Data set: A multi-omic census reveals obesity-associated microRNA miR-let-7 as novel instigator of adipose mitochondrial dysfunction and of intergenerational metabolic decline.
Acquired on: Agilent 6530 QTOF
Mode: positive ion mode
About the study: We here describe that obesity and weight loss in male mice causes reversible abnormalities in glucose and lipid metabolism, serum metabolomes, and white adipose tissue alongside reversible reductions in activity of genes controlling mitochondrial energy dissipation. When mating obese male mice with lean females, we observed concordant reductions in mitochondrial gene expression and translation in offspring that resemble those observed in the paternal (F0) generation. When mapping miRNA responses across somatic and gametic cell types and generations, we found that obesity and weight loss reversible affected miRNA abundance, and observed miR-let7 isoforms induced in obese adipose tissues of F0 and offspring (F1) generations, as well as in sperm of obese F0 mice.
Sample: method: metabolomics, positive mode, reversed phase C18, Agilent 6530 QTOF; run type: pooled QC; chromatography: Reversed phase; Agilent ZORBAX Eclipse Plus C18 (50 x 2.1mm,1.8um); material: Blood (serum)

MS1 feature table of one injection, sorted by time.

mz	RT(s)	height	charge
482.2204	465	7.2e2	-
147.1156	465	7.1e2	-
162.9077	465	6.7e2	-
371.3130	465	6.6e2	-
772.4790	465	5.9e2	-
663.4467	465	1.3e3	-
327.1949	465	7.9e2	-
486.2000	465	7.8e2	-
978.7585	465	7.0e2	-
132.1033	465	5.5e2	-
238.1803	465	4.4e2	-
464.2966	465	1.0e3	-
251.1774	465	9.5e2	-
862.6050	465	8.5e2	-
501.3539	465	6.2e2	-
516.3793	465	5.9e2	-
379.9168	465	5.1e2	-
600.4686	466	1.9e3	-
271.1580	466	1.2e3	-
640.4482	466	1.1e3	-
200.2365	466	1.1e3	-
444.3198	466	8.0e2	-
760.5833	466	7.8e2	-
992.7465	466	7.2e2	-
645.4936	466	6.9e2	-
682.5042	466	6.7e2	-
590.4224	466	1.5e3	-
557.4388	466	1.2e3	-
736.5127	466	1.1e3	-
601.4575	466	1.0e3	-
605.4193	466	9.1e2	-
683.9779	466	6.9e2	-
230.2481	466	6.9e2	-
662.4669	466	6.7e2	-
635.4566	466	6.6e2	-
544.3647	466	6.2e2	-
294.1785	466	1.6e3	-
442.4668	466	9.0e2	-
684.4692	466	8.8e2	-
686.4358	466	7.9e2	-
370.2495	466	7.5e2	-
305.1605	466	6.0e2	-
743.4342	466	5.7e2	-
128.1503	467	1.9e3	-
487.1698	467	1.0e3	-
664.4453	467	1.0e3	-
681.9954	467	9.2e2	-
270.9776	467	8.5e2	-
685.4297	467	6.9e2	-
361.3459	467	5.6e2	-
500.3625	467	5.6e2	-
876.6144	467	5.4e2	-
486.3347	467	5.3e2	-
426.3106	467	1.6e3	-
513.4155	467	1.4e3	-
64.1031	467	1.4e3	-
561.3887	467	1.2e3	-
309.1320	467	9.9e2	-
692.4957	467	9.8e2	-
432.2622	467	6.3e2	-
672.4844	467	5.9e2	-
348.2022	467	5.9e2	-
781.5355	467	5.9e2	-
776.5677	467	8.8e2	-
106.9531	467	8.1e2	-
364.3190	467	6.4e2	-
505.3241	467	6.2e2	-
984.7106	467	6.1e2	-
277.1678	467	5.3e2	-
242.9247	469	1.2e3	-
159.0275	469	1.2e3	-
481.2396	469	8.9e2	-
357.2458	469	8.8e2	-
91.5049	469	7.5e2	-
356.3508	469	7.1e2	-
354.3340	469	7.0e2	-
457.1660	469	6.9e2	-
648.4665	469	5.9e2	-
957.6745	469	5.8e2	-
448.3491	469	1.6e3	-
271.1529	469	1.5e3	-
352.8964	469	8.9e2	-
487.2464	469	7.8e2	-
634.8752	469	7.6e2	-
361.2157	469	7.3e2	-
565.3352	469	6.2e2	-
186.2196	469	6.1e2	-
734.5597	469	5.9e2	-
353.3358	469	5.5e2	-
151.0979	469	1.4e3	-
239.1529	469	1.2e3	-
498.8995	469	1.1e3	-
737.5031	469	1.0e3	-
456.3086	469	1.0e3	-
343.3773	469	8.8e2	-
771.4866	469	8.8e2	-
147.1077	469	7.0e2	-
902.5587	469	6.2e2	-
998.6953	469	6.2e2	-
399.3005	470	1.7e3	-
